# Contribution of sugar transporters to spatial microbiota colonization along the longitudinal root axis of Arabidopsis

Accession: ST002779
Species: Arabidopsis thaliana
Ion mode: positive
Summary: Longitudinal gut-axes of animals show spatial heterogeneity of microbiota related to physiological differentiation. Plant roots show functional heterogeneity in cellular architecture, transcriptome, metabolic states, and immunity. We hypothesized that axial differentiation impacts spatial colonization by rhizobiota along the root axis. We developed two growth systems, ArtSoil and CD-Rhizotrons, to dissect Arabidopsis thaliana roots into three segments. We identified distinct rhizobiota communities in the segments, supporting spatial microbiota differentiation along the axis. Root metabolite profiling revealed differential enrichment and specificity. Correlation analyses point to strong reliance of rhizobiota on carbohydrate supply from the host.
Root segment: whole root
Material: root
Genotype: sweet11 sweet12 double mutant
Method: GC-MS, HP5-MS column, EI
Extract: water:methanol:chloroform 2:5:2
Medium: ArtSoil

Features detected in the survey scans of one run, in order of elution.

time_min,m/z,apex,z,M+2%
9.33,285.1,8.2e3,1,8
9.33,86.0,3.1e3,-,-
9.33,174.1,4.3e3,-,-
9.33,227.0,1.8e3,1,-
9.35,257.0,1.7e3,-,-
9.35,241.1,9.8e3,1,11
9.35,255.1,5.6e3,-,-
9.35,99.0,4.7e3,-,-
9.36,256.1,5.1e3,-,-
9.36,113.0,3.1e3,-,-
9.38,143.0,3.0e3,-,-
9.39,341.0,1.8e3,1,-
9.40,115.1,1.5e3,-,-
9.45,357.0,2.4e3,1,21
9.46,281.1,1.4e4,1,19
9.46,355.1,1.1e4,-,-
9.46,267.0,1.1e4,-,-
9.46,443.1,8.7e3,1,-
9.46,356.0,4.5e3,-,-
9.46,268.0,3.4e3,-,-
9.46,445.1,2.7e3,1,22
9.46,269.0,2.1e3,1,-
9.46,205.0,1.5e3,-,-
9.46,279.0,1.6e3,-,-
9.49,225.1,1.9e3,1,15
9.51,171.1,4.6e3,-,-
9.51,119.0,3.0e3,-,-
9.51,61.0,3.0e3,-,-
9.51,159.0,2.4e3,-,-
9.51,143.0,3.7e3,-,-
9.51,187.1,3.1e3,1,-
9.51,105.0,2.7e3,-,-
9.51,101.0,1.8e3,-,-
9.51,230.1,1.6e3,-,-
9.51,95.1,1.4e4,-,-
9.51,70.1,1.3e4,-,-
9.51,82.1,1.1e4,-,-
9.51,81.0,7.1e3,-,-
9.51,67.1,6.8e3,-,-
9.51,86.1,4.8e3,-,-
9.51,68.1,3.7e3,-,-
9.51,185.0,2.4e3,-,-
9.51,153.1,2.3e3,-,-
9.51,172.1,1.9e3,-,-
9.51,141.1,1.9e3,-,-
9.52,110.1,1.5e4,-,-
9.52,96.1,1.4e4,-,-
9.52,157.1,6.6e3,1,-
9.54,240.0,1.8e3,-,-
9.55,241.1,9.1e3,1,11
9.55,256.0,2.4e3,-,-
9.60,209.0,4.0e3,-,-
9.60,90.1,3.4e3,-,-
9.60,208.1,1.4e4,-,-
9.60,65.0,5.4e3,-,-
9.60,89.0,4.9e3,-,-
9.60,96.1,3.5e3,-,-
9.60,70.0,3.4e3,-,-
9.60,192.0,2.7e3,-,-
9.60,128.0,1.9e3,-,-
9.60,103.9,1.7e3,-,-
9.60,216.1,1.5e4,-,-
9.60,117.0,1.3e4,-,-
9.60,132.0,1.0e4,-,-
9.60,114.1,9.9e3,-,-
9.60,103.0,9.3e3,-,-
9.60,190.0,8.5e3,-,-
9.60,217.1,6.6e3,-,-
9.60,115.0,6.5e3,-,-
9.60,191.0,6.0e3,-,-
9.60,174.0,5.9e3,-,-
9.60,163.1,5.0e3,1,-
9.60,118.0,4.5e3,-,-
9.60,172.0,4.3e3,-,-
9.60,85.0,3.5e3,-,-
9.60,88.0,3.0e3,-,-
9.60,86.0,2.9e3,-,-
9.60,144.0,2.7e3,-,-
9.60,158.0,2.6e3,-,-
9.60,87.0,2.3e3,-,-
9.60,202.0,2.3e3,-,-
9.60,113.0,2.1e3,-,-
9.60,159.0,1.8e3,-,-
9.60,142.0,1.6e3,-,-
9.60,160.0,1.5e3,-,-
9.61,173.1,2.7e3,-,-
9.61,129.0,2.3e3,-,-
9.61,175.0,2.2e3,-,-
9.61,61.0,1.9e3,-,-
9.61,99.1,2.2e3,-,-
9.65,221.0,3.6e3,1,14
9.65,230.1,1.9e3,-,-
9.72,243.0,2.0e3,1,-
9.72,178.9,1.6e3,-,-
9.72,202.0,3.0e3,-,-
9.76,247.0,3.6e3,1,14
9.76,101.0,2.7e3,-,-
9.76,116.0,2.3e3,-,-
9.76,102.0,1.7e3,-,-
9.76,217.0,1.9e3,-,-
